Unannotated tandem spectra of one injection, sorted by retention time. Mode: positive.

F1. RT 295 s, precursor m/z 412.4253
#ProductMz;Int.
59.0626;574
111.1134;58
113.0702;87
116.1116;69
284.2923;226
296.3291;93
300.3291;63
301.1393;79
324.3344;80
338.3811;999
352.2720;69
354.3752;812
356.3060;103
356.3955;69
371.1614;70
377.3617;71
380.3602;198
394.4104;348
394.4349;70
394.4536;100
395.3584;200
395.3884;401

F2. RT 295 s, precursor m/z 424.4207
#ProductMz;Int.
59.0632;23
99.0423;22
239.1505;24
282.3090;21
298.3007;27
298.3170;26
300.3218;21
308.3335;19
323.2238;28
351.3501;17
366.3458;18
366.3640;52
366.3730;18
366.3940;24
378.3744;18
378.3933;30
406.3474;31
406.3956;105
406.4161;37
407.3747;31
407.3928;28
424.4200;999

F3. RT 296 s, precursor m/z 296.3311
#ProductMz;Int.
121.0281;27
149.0230;999
205.0867;179
279.1592;195
296.3312;434

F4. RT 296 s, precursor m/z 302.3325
#ProductMz;Int.
57.0701;7
133.0862;5
284.3235;39
302.3341;999

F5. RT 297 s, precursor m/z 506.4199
#ProductMz;Int.
88.1125;89
263.0865;30
319.1556;24
320.1523;59
321.1537;65
375.2156;21
376.2122;181
377.2161;292
432.2773;156
433.2778;265
489.3396;999
506.4188;194

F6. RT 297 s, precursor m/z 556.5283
#ProductMz;Int.
282.3135;8
283.2653;271
300.3245;164
301.3264;16
371.2357;7
515.3316;7
515.3483;20
538.5055;13
539.4509;22
556.5316;999

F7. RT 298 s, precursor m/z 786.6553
#ProductMz;Int.
300.3270;473
319.1463;19
375.2086;155
431.2724;261
487.3351;666
786.6542;999

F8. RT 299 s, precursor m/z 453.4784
#ProductMz;Int.
88.1116;38
154.0984;53
172.9881;8
296.3273;48
300.3288;152
350.3402;23
352.3562;23
366.3605;35
366.3770;219
393.3571;12
394.3361;24
418.3757;50
435.4013;39
435.4396;39
453.4769;999

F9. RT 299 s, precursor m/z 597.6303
#ProductMz;Int.
298.3107;999
300.3259;449
597.6309;304

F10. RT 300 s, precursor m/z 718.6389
#ProductMz;Int.
184.0722;136
185.0760;23
300.3256;999
419.3202;28
718.6318;569

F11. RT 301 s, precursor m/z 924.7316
#ProductMz;Int.
298.3116;24
300.3246;425
438.3795;16
438.4681;85
575.4922;15
625.3958;58
625.4150;75
625.4340;63
647.4941;42
647.5208;52
864.4386;18
866.5148;9
924.7301;999

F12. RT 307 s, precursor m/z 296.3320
#ProductMz;Int.
121.0278;32
149.0229;999
205.0863;176
279.1581;202
296.3320;498

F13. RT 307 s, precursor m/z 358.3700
#ProductMz;Int.
58.0657;21
254.2848;110
256.2977;237
256.9631;25
272.2946;209
338.3775;48
340.3820;999
341.0941;134
341.3627;63

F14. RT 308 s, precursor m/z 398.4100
#ProductMz;Int.
57.0696;19
59.0638;176
71.0833;6
95.0883;10
102.1281;7
155.0266;9
241.2174;50
282.3091;33
310.3194;44
324.3319;19
340.3640;106
342.3342;13
353.3652;7
362.3739;20
366.3687;116
380.3750;48
380.3939;126
380.4273;73
381.3750;203
398.4156;999

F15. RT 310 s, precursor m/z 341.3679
#ProductMz;Int.
58.0674;86
152.0586;20
282.3159;999
300.3270;176
301.1425;38

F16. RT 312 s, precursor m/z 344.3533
#ProductMz;Int.
91.0580;33
98.9851;75
133.0946;31
174.9879;33
215.0220;50
233.0326;54
251.0029;33
268.3046;24
282.3161;130
284.3347;35
303.1506;34
326.0611;21
327.0115;134
327.0801;999
327.1999;113
327.3517;111
344.3547;922

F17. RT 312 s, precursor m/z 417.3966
#ProductMz;Int.
57.0746;79
59.0640;61
69.0711;131
71.0871;310
85.1055;534
117.0851;228
118.0848;629
118.0948;114
127.1511;119
139.1182;248
249.1342;83
283.2932;999
283.3134;708
335.1355;481
341.3387;388
381.3213;411
399.3420;525
400.3214;105
400.3494;842

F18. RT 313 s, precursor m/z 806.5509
#ProductMz;Int.
184.0727;137
262.2527;92
284.2895;32
368.3896;53
416.3781;28
439.4637;73
495.4911;73
528.5087;40
546.5330;155
621.4941;38
621.5369;85
661.4855;65
665.5218;39
690.4700;40
708.5479;49
708.5816;357
724.5633;60
726.5016;27
726.5403;37
726.5869;224
788.5460;57
806.5548;999

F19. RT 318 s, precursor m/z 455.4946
#ProductMz;Int.
88.1121;334
118.0844;31
284.2926;71
312.3606;31
368.3886;999
413.2582;51
414.2713;381
438.4372;28
455.4940;502

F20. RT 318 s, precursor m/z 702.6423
#ProductMz;Int.
184.0730;413
185.0757;77
312.3636;999

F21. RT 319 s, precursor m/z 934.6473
#ProductMz;Int.
312.3678;12
415.1783;44
471.2422;46
527.3049;110
563.2158;20
581.2462;40
583.3569;19
619.2858;31
637.3033;92
639.4188;19
675.3564;46
693.3666;135
731.4150;81
749.4330;195
787.4852;12
787.5169;11
805.4904;71
861.5508;13
861.5728;15
874.4862;9
899.6273;9
934.6487;999

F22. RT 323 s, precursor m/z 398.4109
#ProductMz;Int.
59.0616;319
113.0579;27
156.0297;26
268.3095;34
282.3134;674
310.3467;30
312.3727;37
321.3091;45
324.3332;38
338.3460;39
338.3797;235
340.3569;562
342.3305;30
355.2474;32
356.3549;999
363.3499;64
380.3543;560
380.3882;80
380.4235;640
381.3565;86
381.3747;102
381.4065;25

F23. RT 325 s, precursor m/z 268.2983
#ProductMz;Int.
55.0559;7
57.0694;19
69.0713;31
71.0890;12
83.0878;40
101.1092;7
126.0952;16
127.0909;8
143.1522;85
149.0223;54
152.1044;39
155.0493;18
167.1213;18
167.1560;18
209.1637;118
226.1503;11
251.1608;17
251.1829;59
251.1983;25
268.3008;999

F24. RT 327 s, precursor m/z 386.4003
#ProductMz;Int.
134.0395;10
144.1341;10
172.1723;8
187.1460;11
280.2964;108
282.3165;177
298.3077;141
299.2989;11
326.3417;60
368.3544;383
369.1236;28
369.1672;16
369.2179;18
369.2703;8
369.3291;30
369.3657;20
386.3979;999

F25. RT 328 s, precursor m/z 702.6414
#ProductMz;Int.
184.0731;64
312.3636;999
702.6411;287

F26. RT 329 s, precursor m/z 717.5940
#ProductMz;Int.
184.0720;367
312.3607;40
326.3795;746
327.3812;782
368.3595;25
574.4742;33
574.5076;83
685.5631;22
700.5449;28
717.5970;999

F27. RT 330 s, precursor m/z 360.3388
#ProductMz;Int.
58.0682;82
59.0697;36
105.0344;22
163.0750;69
282.3148;207
283.3171;157
284.3216;688
301.1333;15
343.1567;18
360.3413;999

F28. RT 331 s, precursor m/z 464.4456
#ProductMz;Int.
74.0974;103
111.0900;95
141.1603;47
149.0215;387
167.0350;91
193.0818;53
194.0932;71
264.2711;376
289.1740;58
307.1827;54
320.2896;52
339.3361;47
406.4037;43
407.3531;52
407.4059;43
429.3809;205
431.0843;44
434.4362;53
447.3279;87
447.3520;546
447.4231;218
464.4388;999

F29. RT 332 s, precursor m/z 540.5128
#ProductMz;Int.
59.0641;162
88.1138;99
149.0933;19
165.0889;117
191.0996;44
207.0328;11
207.0988;45
211.0939;92
253.1046;69
282.3144;13
312.3514;84
312.3777;14
326.3841;257
424.4102;65
463.3742;51
482.4550;139
522.5602;126
523.3345;255
523.3904;117
523.4082;108
523.4714;235
540.5132;999

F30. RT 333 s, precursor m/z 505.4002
#ProductMz;Int.
59.0621;999
354.3701;129
488.3507;151

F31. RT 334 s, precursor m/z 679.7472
#ProductMz;Int.
312.3614;22
326.3782;225
354.3737;999
679.7413;297

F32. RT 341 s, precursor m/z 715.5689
#ProductMz;Int.
125.0014;11
184.0744;233
298.3538;20
313.3576;8
574.4883;10
600.5141;59
698.4921;8
713.2321;6
715.5768;999

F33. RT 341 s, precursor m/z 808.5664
#ProductMz;Int.
184.0713;120
222.0882;15
264.2686;32
341.1237;13
530.5279;16
537.3447;26
548.5399;43
550.3344;7
550.3548;16
606.4294;13
621.4325;15
623.5002;40
649.4466;22
650.4420;53
666.4453;18
678.4828;10
694.4769;8
710.5914;195
728.6081;53
790.5500;11
806.0012;9
808.5731;999

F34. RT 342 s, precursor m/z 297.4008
#ProductMz;Int.
122.0339;51
149.0230;999
150.0268;979
205.0844;102
206.0868;246
279.1670;27
280.1642;425

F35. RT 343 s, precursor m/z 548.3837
#ProductMz;Int.
251.0486;44
270.3134;37
282.3164;166
298.3447;23
307.1090;103
324.3359;43
363.1736;443
419.2377;309
472.4152;679
475.2999;999
490.4240;333
492.3267;23
513.4166;28
531.4133;224
531.4792;28
548.3765;46

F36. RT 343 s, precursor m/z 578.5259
#ProductMz;Int.
298.3488;397
299.3511;657
300.3549;468
578.5209;999

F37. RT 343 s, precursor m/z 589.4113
#ProductMz;Int.
59.0631;999
298.3416;442
533.3439;363
533.3656;301

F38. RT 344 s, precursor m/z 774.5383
#ProductMz;Int.
184.0729;47
298.3542;44
326.3781;20
589.5214;999
774.5400;774

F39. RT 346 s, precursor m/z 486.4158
#ProductMz;Int.
57.0710;22
71.0876;50
85.1007;38
99.0823;29
99.1150;28
101.0227;34
141.1604;38
155.1796;52
169.1986;33
183.2150;30
197.2269;35
199.0953;155
253.2889;389
298.3475;42
353.3037;291
469.3893;970
486.4192;999

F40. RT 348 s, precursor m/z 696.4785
#ProductMz;Int.
298.3454;51
309.2447;28
311.2578;25
437.1885;22
493.2386;33
493.2601;39
549.3094;83
567.3151;24
605.3697;76
605.3945;73
623.3808;35
661.4432;999
679.4578;558
696.4814;408

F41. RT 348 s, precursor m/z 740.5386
#ProductMz;Int.
311.2582;21
551.5056;999
597.4759;29
598.4918;38
599.4956;445
625.5364;24
723.5202;104

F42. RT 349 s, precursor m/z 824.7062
#ProductMz;Int.
184.0752;41
298.3469;851
299.3466;27
577.5294;27
597.4886;22
639.5388;186
726.5402;46
766.5107;19
824.7075;999

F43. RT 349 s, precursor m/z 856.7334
#ProductMz;Int.
184.0734;114
186.0779;20
298.3464;936
579.5268;43
756.5538;19
856.7300;999

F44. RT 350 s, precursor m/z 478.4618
#ProductMz;Int.
81.0699;11
88.1130;224
137.1001;10
167.9926;11
208.2077;18
251.2036;12
298.3516;34
331.3352;11
433.4388;39
443.2521;19
443.4269;61
460.4465;41
460.4678;25
461.4385;473
478.4626;999

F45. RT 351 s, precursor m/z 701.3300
#ProductMz;Int.
184.0728;117
298.3486;31
299.3470;24
575.5056;999
603.5320;25

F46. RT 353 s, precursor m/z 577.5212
#ProductMz;Int.
239.2356;8
265.2540;9
298.3474;160
299.3506;196
521.4095;7
575.6823;6
577.5209;999

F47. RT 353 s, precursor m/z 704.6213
#ProductMz;Int.
86.0971;27
124.9998;67
184.0728;999
185.0756;404
686.5704;121
702.3300;58

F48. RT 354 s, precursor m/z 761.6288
#ProductMz;Int.
184.0728;302
576.5134;58
577.5223;33
620.5350;33
703.5759;999

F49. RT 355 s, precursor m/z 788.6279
#ProductMz;Int.
265.2525;29
339.2900;31
352.2851;34
603.5350;999
647.5052;132

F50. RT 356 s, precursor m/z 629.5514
#ProductMz;Int.
341.3013;37
342.3018;34
343.3137;34
499.2404;39
500.2418;162
555.2975;25
556.2858;19
556.3105;94
612.3671;443
629.5427;999

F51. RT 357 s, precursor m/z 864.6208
#ProductMz;Int.
184.0724;67
677.5602;33
678.5622;77
679.5649;999
806.5720;677

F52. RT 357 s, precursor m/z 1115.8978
#ProductMz;Int.
184.0800;33
339.3033;25
596.4006;29
596.4239;139
596.4454;32
601.6150;22
603.5349;999
604.5388;27
627.5507;34
647.4661;21
647.5379;21
706.5413;494
707.5276;32
711.5630;49
711.6013;22
729.5526;39
729.5874;91
786.0291;23
788.5405;578
788.5698;293
1115.9031;600

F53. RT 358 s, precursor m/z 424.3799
#ProductMz;Int.
57.0722;11
71.0836;13
267.1720;9
282.3213;340
310.3403;10
312.3370;51
326.3723;7
338.3552;53
364.3350;11
364.3607;92
373.7531;15
382.3727;52
406.3973;73
407.2633;15
407.3943;8
424.3790;999

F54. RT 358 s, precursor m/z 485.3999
#ProductMz;Int.
81.0679;11
93.0687;20
97.0656;16
109.0993;13
111.0804;13
121.0281;12
121.0377;9
123.0836;7
132.1374;12
135.1129;7
135.1212;7
149.0573;84
165.0903;293
303.3046;14
303.3225;7
321.3166;314
363.3247;27
439.3849;8
468.4528;13
485.4033;999

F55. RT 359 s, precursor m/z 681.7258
#ProductMz;Int.
299.3549;30
310.3447;27
328.3574;999
354.3770;266
495.2697;38
496.2458;26
496.2723;95
540.4879;159
551.3185;45
551.3509;27
552.3170;133
552.3405;54
552.5255;45
577.5275;74
583.4446;28
608.4002;337
621.4335;29
664.4430;163
664.4673;467
681.7164;190

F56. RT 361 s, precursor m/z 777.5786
#ProductMz;Int.
184.0726;22
591.5346;124
592.5405;999
636.5078;125

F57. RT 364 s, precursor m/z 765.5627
#ProductMz;Int.
184.0726;48
580.5186;22
623.5017;102
624.5080;999
706.5381;27
707.5444;277

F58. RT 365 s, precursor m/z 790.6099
#ProductMz;Int.
184.0734;135
369.3497;31
603.5350;38
604.5380;61
605.5441;277
649.5179;25
732.5564;999

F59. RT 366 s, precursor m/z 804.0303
#ProductMz;Int.
184.0750;781
396.4329;165
412.4169;126
413.2682;700
414.2534;280
414.2822;126
603.5236;203
604.5380;999
604.5688;51
618.5454;86
618.5601;548
619.5652;206
621.4709;206
732.5489;503
733.5643;224
745.5535;132
782.5839;58
783.5732;193

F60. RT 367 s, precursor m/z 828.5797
#ProductMz;Int.
146.9804;29
623.5041;90
645.4869;869
769.4803;999

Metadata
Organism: Mus musculus
Material: sciatic nerve
Treatment: high-fat diet, diet reversed to control
Time: 24 weeks of age
Strain: C57BL/6
Title: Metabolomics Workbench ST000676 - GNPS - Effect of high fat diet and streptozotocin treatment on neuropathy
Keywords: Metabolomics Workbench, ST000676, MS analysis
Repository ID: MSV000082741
